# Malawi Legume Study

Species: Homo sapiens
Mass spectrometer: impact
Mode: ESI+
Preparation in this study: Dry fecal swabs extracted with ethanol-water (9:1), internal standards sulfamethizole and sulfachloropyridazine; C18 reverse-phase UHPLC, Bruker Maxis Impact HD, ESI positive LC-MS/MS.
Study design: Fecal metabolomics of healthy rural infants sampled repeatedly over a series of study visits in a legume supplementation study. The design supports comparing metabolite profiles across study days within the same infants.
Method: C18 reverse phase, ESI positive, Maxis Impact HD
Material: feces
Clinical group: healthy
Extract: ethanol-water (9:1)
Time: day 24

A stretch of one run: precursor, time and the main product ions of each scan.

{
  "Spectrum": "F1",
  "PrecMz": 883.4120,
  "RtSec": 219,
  "productMz": [883.411, 619.252, 618.248, 617.246, 615.232, 589.256, 440.189, 439.182, 422.159, 421.184, 325.099, 324.096, 323.093, 316.132, 315.134, 292.071, 291.061, 256.054, 250.144, 201.057, 193.089, 137.058],
  "i": [52, 7, 23, 43, 5, 6, 16, 31, 19, 5, 6, 18, 100, 6, 11, 5, 9, 5, 9, 15, 5, 18]
}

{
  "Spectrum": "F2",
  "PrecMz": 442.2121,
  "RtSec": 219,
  "productMz": [440.261, 440.185, 439.188, 428.128, 375.368, 350.024, 325.111, 324.093, 323.093, 318.381, 294.980, 268.176, 267.171, 263.076, 256.065, 251.032, 250.141, 201.050, 179.071, 139.003, 137.059, 107.086],
  "i": [8, 11, 18, 6, 7, 6, 6, 7, 28, 6, 6, 14, 57, 7, 13, 7, 39, 6, 9, 5, 100, 5]
}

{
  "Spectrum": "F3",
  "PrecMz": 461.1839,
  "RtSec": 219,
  "productMz": [461.182, 459.330, 459.178, 417.866, 412.019, 393.175, 384.163, 373.221, 367.171, 323.109, 289.146, 272.090, 257.923, 242.126, 202.137, 201.027, 180.059, 175.078, 163.065, 151.079, 131.051, 123.046],
  "i": [100, 6, 18, 7, 5, 9, 6, 7, 10, 6, 5, 5, 6, 5, 5, 6, 6, 5, 6, 7, 6, 8]
}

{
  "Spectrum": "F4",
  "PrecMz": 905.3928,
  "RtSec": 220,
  "productMz": [905.395, 903.382, 902.384, 902.324, 901.374, 889.362, 856.361, 798.239, 711.310, 696.288, 682.272, 645.315, 644.027, 597.223, 554.941, 532.198, 490.770, 463.160, 357.151, 353.146, 323.092, 167.066],
  "i": [100, 13, 6, 3, 4, 3, 2, 2, 2, 2, 2, 3, 2, 4, 2, 2, 2, 2, 3, 2, 2, 2]
}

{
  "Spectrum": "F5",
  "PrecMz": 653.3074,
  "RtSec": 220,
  "productMz": [633.289, 593.271, 498.256, 484.243, 467.222, 444.251, 431.041, 403.195, 383.184, 362.004, 338.157, 338.107, 337.106, 271.100, 237.998, 233.118, 212.097, 211.098, 177.054, 168.076, 167.071, 145.032],
  "i": [4, 4, 10, 12, 9, 4, 4, 6, 4, 5, 5, 24, 100, 5, 4, 5, 7, 17, 48, 5, 65, 11]
}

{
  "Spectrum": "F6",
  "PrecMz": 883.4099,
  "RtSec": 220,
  "productMz": [883.416, 881.394, 880.405, 618.238, 617.249, 616.247, 615.232, 493.199, 439.187, 423.159, 422.158, 420.144, 324.092, 323.092, 316.133, 315.133, 291.069, 256.062, 201.056, 177.056, 167.071, 151.077],
  "i": [75, 13, 12, 23, 70, 10, 25, 17, 40, 16, 28, 22, 24, 100, 11, 24, 27, 18, 16, 19, 24, 11]
}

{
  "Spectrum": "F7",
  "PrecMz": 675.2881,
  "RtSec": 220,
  "productMz": [675.293, 673.294, 672.282, 637.331, 635.807, 571.347, 528.077, 503.729, 477.656, 461.185, 445.748, 417.179, 366.979, 365.136, 357.190, 337.109, 300.082, 261.136, 247.938, 212.072, 198.117, 120.081],
  "i": [100, 10, 12, 12, 10, 10, 11, 11, 11, 20, 12, 10, 11, 23, 10, 10, 12, 9, 9, 12, 11, 12]
}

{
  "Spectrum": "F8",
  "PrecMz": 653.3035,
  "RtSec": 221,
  "productMz": [653.305, 642.870, 617.239, 592.319, 585.413, 542.020, 499.264, 498.262, 484.249, 466.240, 429.689, 339.117, 338.112, 337.105, 323.131, 267.169, 225.042, 222.122, 181.037, 177.056, 167.071, 141.065],
  "i": [30, 5, 4, 4, 4, 4, 4, 15, 10, 5, 4, 12, 18, 100, 5, 4, 4, 4, 5, 20, 28, 7]
}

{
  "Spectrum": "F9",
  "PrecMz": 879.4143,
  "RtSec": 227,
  "productMz": [879.412, 877.543, 877.381, 861.392, 654.112, 643.196, 605.210, 578.644, 566.797, 554.077, 492.191, 461.128, 447.109, 436.193, 400.046, 374.984, 337.115, 337.080, 336.132, 282.055, 250.147, 214.121],
  "i": [100, 6, 12, 16, 8, 9, 7, 8, 7, 7, 7, 7, 10, 6, 7, 7, 11, 7, 6, 9, 7, 7]
}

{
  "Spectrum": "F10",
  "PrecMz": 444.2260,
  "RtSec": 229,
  "productMz": [444.224, 442.325, 426.202, 383.014, 355.206, 327.120, 285.117, 267.174, 266.157, 250.137, 249.884, 249.136, 221.053, 190.096, 179.073, 177.121, 177.053, 138.065, 137.060, 134.065, 124.077, 115.020],
  "i": [76, 9, 8, 7, 16, 7, 8, 14, 6, 14, 6, 11, 6, 8, 8, 8, 14, 9, 100, 7, 6, 6]
}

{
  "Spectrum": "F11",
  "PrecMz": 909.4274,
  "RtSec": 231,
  "productMz": [909.427, 907.409, 907.321, 905.402, 845.693, 773.328, 644.258, 643.254, 601.253, 551.272, 545.671, 512.946, 506.226, 491.178, 439.917, 305.110, 298.057, 282.855, 244.096, 168.028, 122.139, 89.058],
  "i": [100, 12, 3, 4, 4, 3, 3, 10, 5, 5, 3, 4, 4, 3, 3, 3, 3, 3, 4, 3, 3, 3]
}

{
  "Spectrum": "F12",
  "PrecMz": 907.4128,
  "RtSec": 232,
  "productMz": [907.407, 905.383, 858.145, 767.183, 743.478, 735.685, 655.921, 653.372, 641.259, 601.758, 562.257, 551.239, 549.098, 498.748, 466.145, 385.119, 356.124, 311.852, 292.932, 238.094, 167.068, 126.026],
  "i": [100, 33, 17, 16, 16, 17, 16, 26, 30, 16, 17, 22, 16, 18, 16, 15, 17, 16, 16, 16, 18, 16]
}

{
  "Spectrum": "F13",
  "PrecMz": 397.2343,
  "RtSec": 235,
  "productMz": [397.238, 379.209, 321.046, 292.185, 291.142, 265.107, 227.113, 226.109, 226.069, 223.080, 210.100, 208.098, 180.106, 168.110, 167.091, 166.087, 149.066, 138.053, 127.002, 112.102, 106.041, 87.090],
  "i": [13, 8, 6, 5, 6, 5, 20, 100, 6, 7, 6, 57, 6, 7, 7, 6, 5, 10, 6, 5, 5, 5]
}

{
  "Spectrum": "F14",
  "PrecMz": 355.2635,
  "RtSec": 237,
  "productMz": [355.267, 353.278, 353.183, 338.231, 337.254, 322.020, 304.683, 298.018, 289.159, 286.132, 255.204, 255.071, 235.138, 227.179, 183.117, 181.000, 173.137, 167.113, 147.981, 145.103, 121.100, 86.095],
  "i": [100, 9, 7, 10, 13, 7, 7, 8, 6, 6, 6, 7, 7, 7, 6, 6, 8, 6, 7, 13, 7, 6]
}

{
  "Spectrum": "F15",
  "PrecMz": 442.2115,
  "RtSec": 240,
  "productMz": [442.213, 440.321, 439.182, 422.161, 353.681, 353.179, 351.079, 346.174, 345.159, 325.097, 309.069, 308.065, 293.043, 267.171, 264.156, 250.142, 187.040, 177.058, 176.040, 164.053, 138.063, 137.060],
  "i": [45, 7, 17, 5, 19, 25, 21, 6, 8, 6, 13, 28, 8, 15, 7, 7, 10, 11, 6, 7, 11, 100]
}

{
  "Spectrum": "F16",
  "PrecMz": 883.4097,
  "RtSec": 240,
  "productMz": [883.410, 871.923, 624.274, 619.235, 618.247, 617.251, 440.189, 439.182, 424.171, 422.162, 351.088, 325.109, 319.056, 309.072, 308.067, 293.153, 293.045, 282.088, 265.047, 250.145, 187.040, 177.056],
  "i": [68, 10, 9, 9, 16, 21, 10, 44, 8, 25, 39, 18, 11, 13, 100, 32, 19, 10, 9, 21, 10, 8]
}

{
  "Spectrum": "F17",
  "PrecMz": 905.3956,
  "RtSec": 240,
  "productMz": [905.400, 839.702, 797.253, 795.904, 742.972, 661.321, 617.195, 597.221, 555.170, 553.075, 548.222, 473.133, 464.225, 451.213, 433.161, 413.333, 338.101, 281.143, 267.069, 224.018, 196.925, 86.058],
  "i": [100, 6, 4, 6, 4, 5, 4, 5, 4, 5, 6, 4, 6, 5, 4, 5, 4, 4, 5, 4, 5, 4]
}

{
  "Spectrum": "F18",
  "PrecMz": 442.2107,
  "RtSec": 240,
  "productMz": [442.211, 439.184, 422.159, 353.683, 353.179, 353.118, 352.082, 351.083, 309.071, 308.068, 295.098, 293.149, 267.160, 250.145, 208.023, 202.050, 179.072, 177.059, 175.133, 137.060, 126.090, 122.037],
  "i": [99, 19, 9, 30, 87, 7, 9, 9, 15, 42, 7, 17, 20, 12, 7, 7, 7, 9, 10, 100, 7, 11]
}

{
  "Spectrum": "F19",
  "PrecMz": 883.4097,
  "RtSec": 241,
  "productMz": [883.420, 880.404, 619.256, 617.244, 440.191, 439.189, 423.165, 422.158, 413.300, 351.089, 319.056, 309.068, 308.068, 293.147, 283.792, 267.173, 265.170, 264.713, 250.144, 187.044, 137.061, 105.011],
  "i": [53, 15, 16, 56, 12, 27, 19, 30, 13, 46, 14, 19, 100, 42, 14, 26, 11, 14, 20, 12, 22, 11]
}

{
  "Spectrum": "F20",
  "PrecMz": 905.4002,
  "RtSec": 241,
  "productMz": [905.391, 903.375, 902.375, 901.342, 886.792, 884.076, 850.423, 719.176, 697.298, 695.183, 687.213, 617.234, 568.077, 491.039, 355.065, 353.253, 321.084, 318.193, 263.091, 210.059, 159.047, 133.044],
  "i": [100, 10, 11, 17, 9, 10, 9, 10, 9, 9, 9, 12, 9, 11, 9, 9, 10, 12, 9, 10, 10, 9]
}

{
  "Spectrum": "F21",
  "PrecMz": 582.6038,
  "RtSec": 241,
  "productMz": [435.233, 353.227, 337.187, 337.107, 314.160, 258.140, 243.152, 235.797, 232.126, 210.117, 199.125, 188.092, 177.113, 168.103, 166.089, 155.102, 144.077, 134.090, 133.085, 124.083, 102.068, 89.059],
  "i": [13, 12, 17, 22, 13, 14, 28, 14, 15, 12, 37, 14, 98, 18, 22, 22, 20, 23, 88, 18, 26, 100]
}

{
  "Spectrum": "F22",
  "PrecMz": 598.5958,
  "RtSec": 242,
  "productMz": [597.083, 596.357, 595.345, 595.255, 472.266, 471.275, 470.260, 346.184, 345.180, 285.163, 276.152, 221.130, 213.138, 210.118, 188.100, 186.114, 177.109, 168.103, 166.091, 149.086, 133.084, 89.058],
  "i": [18, 77, 100, 14, 14, 56, 74, 30, 96, 15, 14, 19, 20, 21, 21, 14, 31, 19, 42, 13, 21, 30]
}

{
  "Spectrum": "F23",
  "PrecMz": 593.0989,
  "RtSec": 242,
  "productMz": [591.329, 471.270, 470.263, 346.181, 345.181, 344.180, 344.152, 343.165, 309.195, 298.176, 285.162, 265.163, 221.140, 210.121, 203.896, 166.090, 155.096, 146.092, 133.088, 124.077, 102.068, 89.059],
  "i": [16, 17, 61, 16, 100, 15, 12, 24, 12, 15, 22, 15, 12, 21, 12, 29, 14, 19, 19, 16, 29, 84]
}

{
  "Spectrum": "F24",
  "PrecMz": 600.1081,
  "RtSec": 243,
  "productMz": [597.355, 596.362, 557.224, 471.257, 283.177, 276.153, 243.151, 232.130, 222.136, 221.142, 199.125, 177.114, 177.053, 168.102, 164.069, 155.098, 146.094, 133.085, 124.081, 117.093, 90.063, 89.060],
  "i": [18, 20, 13, 15, 15, 13, 21, 12, 14, 16, 16, 37, 11, 20, 12, 27, 19, 93, 16, 19, 11, 100]
}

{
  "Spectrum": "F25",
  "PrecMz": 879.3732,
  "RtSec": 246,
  "productMz": [879.380, 877.361, 812.042, 759.193, 703.327, 628.298, 541.233, 452.081, 391.076, 351.082, 327.111, 325.107, 319.188, 258.109, 234.149, 201.054, 188.107, 178.065, 177.056, 145.029, 133.086, 122.067],
  "i": [62, 26, 12, 11, 13, 12, 13, 13, 11, 26, 16, 25, 11, 17, 11, 11, 11, 18, 100, 16, 21, 12]
}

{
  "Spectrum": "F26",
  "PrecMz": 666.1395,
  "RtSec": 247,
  "productMz": [622.010, 391.199, 390.254, 323.094, 300.845, 287.169, 265.166, 243.152, 232.129, 221.136, 199.127, 177.113, 168.105, 166.080, 155.099, 144.072, 134.085, 133.086, 124.080, 102.065, 89.059, 80.054],
  "i": [12, 9, 10, 11, 10, 12, 12, 9, 14, 18, 23, 38, 10, 8, 14, 9, 8, 100, 17, 8, 58, 21]
}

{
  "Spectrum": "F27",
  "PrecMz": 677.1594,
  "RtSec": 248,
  "productMz": [674.385, 365.140, 337.101, 331.206, 293.180, 243.153, 232.129, 221.139, 199.126, 188.099, 177.111, 175.095, 168.105, 155.098, 152.068, 146.094, 133.085, 124.083, 102.067, 89.060, 87.042, 80.055],
  "i": [17, 37, 18, 15, 12, 45, 20, 34, 12, 13, 83, 13, 39, 32, 12, 24, 100, 37, 27, 78, 19, 24]
}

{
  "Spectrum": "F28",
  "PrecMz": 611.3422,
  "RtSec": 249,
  "productMz": [611.351, 588.906, 571.262, 384.143, 343.164, 335.037, 333.097, 331.203, 327.235, 306.754, 294.185, 293.186, 292.001, 275.171, 225.083, 168.104, 163.033, 153.095, 150.091, 142.930, 127.100, 126.092],
  "i": [63, 7, 9, 6, 10, 8, 7, 7, 6, 7, 19, 87, 11, 23, 7, 100, 6, 9, 31, 7, 6, 17]
}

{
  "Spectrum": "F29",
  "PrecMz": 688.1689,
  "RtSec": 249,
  "productMz": [648.909, 616.968, 511.292, 243.151, 230.114, 221.138, 212.138, 201.113, 188.108, 180.103, 178.114, 177.112, 175.097, 161.117, 159.101, 146.094, 133.086, 124.081, 102.068, 90.060, 89.059, 80.054],
  "i": [12, 11, 11, 13, 12, 42, 17, 10, 14, 12, 12, 50, 12, 15, 14, 34, 100, 38, 41, 11, 98, 19]
}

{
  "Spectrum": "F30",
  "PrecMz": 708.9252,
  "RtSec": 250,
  "productMz": [707.129, 563.347, 327.198, 291.149, 265.164, 243.150, 232.130, 222.137, 221.141, 219.113, 199.128, 177.111, 175.099, 168.106, 146.091, 133.086, 132.069, 124.080, 113.060, 102.071, 89.060, 87.046],
  "i": [10, 12, 12, 10, 10, 22, 9, 17, 39, 14, 29, 73, 13, 11, 17, 100, 9, 32, 11, 12, 92, 9]
}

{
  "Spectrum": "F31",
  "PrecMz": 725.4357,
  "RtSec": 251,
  "productMz": [701.374, 350.707, 302.843, 298.177, 296.185, 283.177, 254.144, 222.130, 221.135, 199.123, 188.111, 177.111, 166.092, 155.100, 144.079, 133.084, 124.082, 117.088, 102.070, 90.062, 89.059, 87.046],
  "i": [17, 13, 13, 13, 15, 13, 16, 18, 25, 25, 18, 95, 44, 31, 22, 88, 46, 30, 19, 19, 100, 14]
}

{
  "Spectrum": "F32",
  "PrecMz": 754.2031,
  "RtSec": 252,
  "productMz": [298.176, 254.144, 243.152, 221.137, 210.115, 199.127, 190.122, 177.112, 168.108, 164.103, 155.098, 146.093, 144.077, 134.088, 133.085, 124.082, 115.077, 113.061, 102.067, 89.059, 87.046, 80.053],
  "i": [12, 11, 24, 35, 10, 18, 10, 81, 22, 12, 20, 19, 11, 19, 100, 25, 10, 13, 12, 82, 26, 19]
}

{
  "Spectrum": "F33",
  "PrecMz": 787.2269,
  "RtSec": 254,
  "productMz": [784.709, 287.176, 265.167, 243.152, 232.130, 221.140, 199.126, 190.123, 177.112, 175.097, 168.108, 155.099, 146.092, 133.086, 131.070, 124.081, 117.091, 113.063, 102.067, 89.059, 87.046, 80.055],
  "i": [14, 23, 30, 25, 12, 38, 40, 10, 56, 14, 19, 11, 11, 100, 11, 21, 13, 9, 14, 81, 18, 23]
}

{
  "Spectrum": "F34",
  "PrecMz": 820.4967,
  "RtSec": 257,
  "productMz": [818.956, 818.717, 815.230, 720.237, 705.193, 654.297, 529.320, 397.256, 309.192, 300.176, 265.161, 245.080, 243.152, 221.137, 210.117, 177.114, 168.107, 161.120, 155.097, 133.086, 124.078, 89.060],
  "i": [24, 19, 12, 13, 14, 13, 14, 22, 13, 14, 33, 15, 43, 32, 12, 77, 26, 12, 20, 100, 13, 61]
}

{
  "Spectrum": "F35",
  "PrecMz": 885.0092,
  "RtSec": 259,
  "productMz": [799.338, 723.423, 692.422, 405.743, 325.103, 309.191, 289.159, 283.175, 265.160, 234.143, 221.141, 199.125, 178.121, 177.109, 175.096, 161.114, 146.093, 133.085, 124.082, 117.088, 102.068, 89.059],
  "i": [12, 11, 12, 12, 13, 36, 12, 15, 22, 17, 71, 14, 16, 28, 11, 36, 18, 100, 16, 15, 31, 75]
}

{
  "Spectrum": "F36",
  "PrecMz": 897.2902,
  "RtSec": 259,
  "productMz": [894.296, 893.800, 594.784, 574.364, 332.174, 311.198, 277.100, 265.162, 243.145, 221.133, 212.134, 177.112, 166.087, 159.101, 146.094, 134.089, 133.085, 124.081, 115.076, 90.060, 89.059, 87.041],
  "i": [11, 14, 12, 11, 12, 12, 11, 27, 12, 26, 23, 18, 14, 12, 13, 13, 100, 15, 10, 11, 36, 17]
}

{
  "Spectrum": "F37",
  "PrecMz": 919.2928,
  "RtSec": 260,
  "productMz": [916.792, 916.055, 731.953, 521.959, 436.257, 314.855, 309.179, 287.181, 265.167, 251.148, 243.155, 221.138, 199.125, 190.114, 177.109, 155.098, 133.084, 124.082, 102.065, 89.059, 87.045, 80.057],
  "i": [13, 12, 15, 12, 12, 13, 13, 13, 14, 16, 19, 14, 14, 15, 35, 16, 91, 17, 12, 100, 16, 13]
}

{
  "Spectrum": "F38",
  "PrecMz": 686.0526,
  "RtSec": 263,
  "productMz": [279.819, 276.150, 265.163, 254.139, 243.146, 232.126, 221.136, 210.112, 199.124, 188.100, 177.109, 175.092, 166.087, 146.092, 144.074, 133.083, 131.066, 124.078, 117.089, 102.066, 89.058, 87.043],
  "i": [8, 13, 10, 9, 10, 12, 25, 15, 15, 24, 51, 10, 22, 19, 17, 100, 10, 26, 10, 7, 66, 18]
}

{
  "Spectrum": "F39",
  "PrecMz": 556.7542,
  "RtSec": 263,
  "productMz": [243.148, 232.126, 221.136, 212.130, 210.112, 188.103, 178.115, 177.110, 168.104, 155.097, 146.092, 144.076, 134.087, 133.084, 131.069, 124.079, 117.087, 111.074, 102.066, 89.059, 87.041, 80.054],
  "i": [9, 9, 38, 7, 11, 11, 11, 42, 19, 39, 34, 12, 10, 100, 8, 64, 11, 9, 44, 87, 11, 30]
}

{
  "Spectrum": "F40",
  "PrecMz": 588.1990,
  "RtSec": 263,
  "productMz": [243.147, 232.125, 221.135, 210.111, 199.125, 190.117, 188.101, 177.110, 168.104, 166.088, 155.095, 146.091, 144.076, 134.087, 133.084, 124.079, 117.088, 111.072, 102.066, 89.058, 87.043, 80.053],
  "i": [8, 13, 18, 9, 14, 7, 15, 61, 14, 17, 17, 38, 12, 9, 100, 38, 8, 9, 32, 74, 15, 15]
}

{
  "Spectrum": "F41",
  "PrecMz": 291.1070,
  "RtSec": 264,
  "productMz": [291.109, 285.927, 273.106, 252.063, 246.108, 245.141, 245.103, 245.062, 243.087, 232.095, 228.961, 226.082, 218.095, 217.090, 204.124, 197.111, 166.057, 151.073, 121.101, 117.993, 111.078, 109.095],
  "i": [81, 4, 6, 4, 10, 4, 100, 5, 5, 22, 4, 5, 27, 12, 6, 5, 4, 9, 4, 4, 4, 4]
}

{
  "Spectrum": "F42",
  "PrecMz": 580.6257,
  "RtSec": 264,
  "productMz": [265.162, 243.147, 232.129, 221.132, 210.115, 199.121, 190.116, 188.100, 177.110, 168.103, 166.086, 155.099, 146.092, 134.087, 133.084, 131.066, 124.079, 117.087, 102.066, 89.058, 87.042, 80.054],
  "i": [9, 8, 11, 14, 10, 16, 13, 12, 71, 14, 16, 25, 49, 8, 86, 11, 32, 9, 32, 100, 20, 30]
}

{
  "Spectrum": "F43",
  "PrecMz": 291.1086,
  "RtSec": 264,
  "productMz": [291.107, 283.709, 280.124, 273.111, 247.110, 246.103, 245.102, 242.903, 232.096, 219.095, 218.117, 218.089, 217.085, 216.088, 202.004, 191.066, 174.051, 171.062, 167.097, 151.100, 90.976, 78.019],
  "i": [100, 7, 5, 12, 8, 14, 87, 6, 14, 6, 7, 22, 26, 8, 7, 6, 5, 6, 5, 5, 5, 6]
}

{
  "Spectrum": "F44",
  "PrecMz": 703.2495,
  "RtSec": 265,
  "productMz": [701.360, 643.999, 409.234, 393.209, 265.162, 243.147, 221.136, 210.109, 199.122, 188.100, 177.110, 175.092, 166.088, 146.091, 144.072, 133.083, 124.080, 117.085, 102.067, 89.059, 87.042, 80.054],
  "i": [12, 7, 7, 7, 12, 10, 29, 20, 25, 23, 100, 12, 19, 48, 7, 75, 33, 10, 44, 70, 22, 10]
}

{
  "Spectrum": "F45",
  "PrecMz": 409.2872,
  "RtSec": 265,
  "productMz": [395.300, 391.278, 389.275, 375.288, 374.271, 373.268, 357.278, 356.263, 355.256, 337.250, 319.201, 317.276, 314.139, 260.083, 247.164, 215.176, 200.153, 199.152, 161.126, 135.114, 109.100, 83.051],
  "i": [10, 10, 14, 8, 34, 100, 9, 31, 97, 20, 8, 9, 9, 11, 11, 9, 9, 14, 16, 13, 8, 9]
}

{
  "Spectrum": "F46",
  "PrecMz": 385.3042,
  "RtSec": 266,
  "productMz": [385.301, 383.251, 368.303, 367.293, 350.281, 349.344, 349.286, 277.214, 257.196, 255.205, 241.193, 239.185, 227.171, 175.143, 173.130, 161.132, 145.098, 135.116, 129.088, 121.093, 119.083, 107.083],
  "i": [100, 8, 9, 9, 7, 6, 15, 8, 6, 7, 7, 6, 6, 9, 11, 6, 8, 13, 9, 10, 12, 8]
}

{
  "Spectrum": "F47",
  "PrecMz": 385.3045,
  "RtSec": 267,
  "productMz": [385.305, 383.269, 367.289, 349.281, 349.227, 257.153, 251.173, 241.197, 203.171, 199.146, 189.162, 171.115, 161.127, 157.100, 147.115, 145.097, 143.079, 135.118, 130.078, 113.094, 95.085, 93.067],
  "i": [100, 4, 12, 13, 5, 8, 6, 7, 6, 5, 4, 6, 6, 5, 16, 5, 5, 7, 5, 7, 5, 4]
}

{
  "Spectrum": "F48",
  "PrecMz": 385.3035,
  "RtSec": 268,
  "productMz": [385.306, 383.330, 383.247, 383.197, 368.299, 362.101, 349.273, 340.013, 261.130, 243.202, 241.195, 224.071, 215.179, 199.147, 185.130, 175.147, 173.132, 159.111, 149.140, 147.112, 95.081, 91.054],
  "i": [100, 8, 11, 8, 16, 10, 11, 9, 9, 12, 8, 9, 23, 8, 9, 10, 9, 15, 10, 8, 8, 9]
}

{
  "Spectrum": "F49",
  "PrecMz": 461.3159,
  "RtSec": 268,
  "productMz": [461.319, 458.835, 440.305, 427.180, 412.020, 398.696, 376.158, 371.019, 356.389, 341.082, 288.086, 251.173, 244.162, 213.163, 199.941, 193.084, 184.093, 181.118, 179.056, 156.087, 151.060, 107.078],
  "i": [100, 7, 5, 5, 5, 7, 5, 6, 5, 6, 6, 7, 4, 8, 4, 4, 4, 5, 5, 5, 5, 4]
}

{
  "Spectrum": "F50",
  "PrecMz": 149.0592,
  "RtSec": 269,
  "productMz": [149.056, 132.004, 122.016, 121.027, 118.035, 115.026, 105.032, 82.041],
  "i": [100, 4, 5, 4, 7, 7, 16, 6]
}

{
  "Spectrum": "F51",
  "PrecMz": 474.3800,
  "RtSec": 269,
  "productMz": [474.385, 457.271, 445.018, 438.342, 431.278, 326.143, 272.099, 251.178, 235.104, 227.991, 204.980, 203.970, 201.071, 199.142, 192.143, 185.073, 159.110, 152.006, 146.057, 124.080, 111.078, 86.060],
  "i": [100, 11, 10, 15, 9, 16, 9, 10, 12, 10, 12, 11, 10, 14, 10, 10, 9, 12, 9, 11, 9, 10]
}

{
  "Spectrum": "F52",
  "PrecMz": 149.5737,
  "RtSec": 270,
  "productMz": [139.020, 128.020, 111.936, 105.032, 91.974, 83.044],
  "i": [13, 10, 7, 100, 9, 8]
}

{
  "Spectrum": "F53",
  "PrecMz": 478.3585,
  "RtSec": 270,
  "productMz": [478.358, 475.392, 463.993, 462.317, 456.105, 444.040, 438.890, 419.194, 408.306, 405.229, 401.335, 399.063, 341.299, 332.114, 282.028, 280.051, 225.880, 222.193, 209.189, 189.158, 169.099, 145.101],
  "i": [100, 23, 9, 9, 10, 9, 9, 9, 13, 8, 10, 13, 9, 9, 10, 9, 11, 9, 9, 10, 8, 8]
}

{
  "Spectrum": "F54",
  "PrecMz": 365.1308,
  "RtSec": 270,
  "productMz": [365.131, 349.314, 332.284, 322.017, 316.909, 304.679, 294.179, 282.160, 281.022, 266.146, 255.049, 253.119, 219.007, 197.130, 189.115, 186.042, 180.089, 168.853, 162.092, 162.048, 118.941, 80.981],
  "i": [100, 12, 17, 9, 8, 10, 13, 9, 7, 8, 10, 10, 8, 7, 8, 11, 8, 8, 8, 8, 7, 11]
}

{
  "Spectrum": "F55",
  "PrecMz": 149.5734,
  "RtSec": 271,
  "productMz": [135.039, 131.999, 121.027, 106.960, 105.032],
  "i": [51, 100, 47, 43, 94]
}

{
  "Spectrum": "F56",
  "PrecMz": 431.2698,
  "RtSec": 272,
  "productMz": [431.269, 429.291, 429.248, 413.303, 412.292, 412.215, 408.062, 389.050, 386.985, 336.124, 271.071, 259.165, 219.162, 203.993, 200.149, 187.135, 181.122, 171.113, 158.088, 146.098, 133.097, 79.056],
  "i": [100, 6, 4, 7, 4, 3, 4, 4, 3, 3, 5, 3, 3, 3, 4, 6, 4, 5, 3, 3, 5, 4]
}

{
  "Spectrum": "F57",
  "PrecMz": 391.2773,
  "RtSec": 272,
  "productMz": [389.259, 374.268, 373.271, 373.195, 356.267, 355.257, 355.186, 273.185, 247.165, 245.148, 221.117, 213.159, 211.144, 204.106, 203.102, 191.102, 177.083, 175.071, 173.129, 172.083, 151.073, 145.097],
  "i": [15, 14, 27, 16, 12, 100, 75, 11, 15, 10, 19, 18, 9, 12, 51, 12, 10, 12, 12, 10, 41, 8]
}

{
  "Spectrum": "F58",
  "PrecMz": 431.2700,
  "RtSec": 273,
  "productMz": [431.268, 415.313, 414.305, 413.299, 399.312, 381.313, 377.200, 377.158, 357.275, 356.264, 339.232, 285.183, 255.210, 215.013, 211.147, 209.132, 180.171, 155.096, 145.095, 142.069, 134.094, 79.054],
  "i": [100, 3, 5, 10, 3, 4, 3, 3, 3, 3, 3, 4, 5, 2, 5, 3, 3, 3, 3, 3, 3, 3]
}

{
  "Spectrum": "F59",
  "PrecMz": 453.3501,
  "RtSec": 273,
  "productMz": [418.325, 417.330, 400.323, 399.319, 382.310, 381.309, 351.146, 323.265, 281.224, 254.192, 253.190, 247.171, 241.184, 225.158, 213.162, 201.156, 161.133, 159.116, 149.128, 145.097, 115.074, 107.083],
  "i": [12, 32, 17, 100, 11, 47, 5, 6, 9, 5, 10, 6, 5, 6, 9, 5, 7, 6, 8, 6, 5, 7]
}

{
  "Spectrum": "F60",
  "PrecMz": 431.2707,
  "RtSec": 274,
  "productMz": [431.269, 429.322, 417.326, 415.325, 414.303, 414.095, 413.305, 412.218, 399.320, 376.236, 362.243, 354.655, 354.163, 327.256, 283.057, 215.179, 213.102, 175.145, 165.122, 143.087, 101.068, 81.069],
  "i": [100, 13, 9, 19, 15, 9, 38, 8, 10, 10, 7, 8, 7, 7, 7, 7, 8, 9, 7, 8, 7, 7]
}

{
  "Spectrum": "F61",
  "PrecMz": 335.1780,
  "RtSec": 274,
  "productMz": [335.177, 333.083, 324.111, 280.235, 277.996, 260.150, 250.080, 232.024, 222.000, 210.062, 201.003, 199.148, 192.177, 179.031, 158.989, 155.011, 149.058, 149.035, 121.102, 121.054, 97.098, 97.039],
  "i": [100, 2, 2, 2, 2, 3, 2, 2, 3, 2, 2, 2, 2, 2, 2, 2, 2, 2, 2, 2, 2, 2]
}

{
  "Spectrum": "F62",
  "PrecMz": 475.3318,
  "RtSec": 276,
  "productMz": [475.332, 473.319, 436.016, 419.241, 279.168, 267.929, 220.958, 205.125, 198.070, 185.131, 175.191, 172.063, 150.136, 148.117, 139.052, 136.119, 136.073, 119.078, 118.047, 107.084, 102.065, 95.086],
  "i": [100, 8, 5, 5, 5, 5, 7, 5, 5, 5, 7, 4, 5, 4, 6, 6, 6, 5, 5, 6, 5, 4]
}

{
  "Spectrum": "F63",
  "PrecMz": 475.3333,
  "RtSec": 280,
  "productMz": [475.332, 473.303, 473.236, 467.273, 459.087, 454.049, 449.248, 437.326, 423.318, 395.218, 335.060, 283.092, 255.155, 195.046, 187.143, 183.110, 182.072, 127.111, 124.074, 97.064, 95.084, 80.943],
  "i": [100, 7, 5, 8, 5, 4, 5, 5, 4, 6, 5, 4, 4, 4, 8, 5, 4, 5, 5, 5, 6, 4]
}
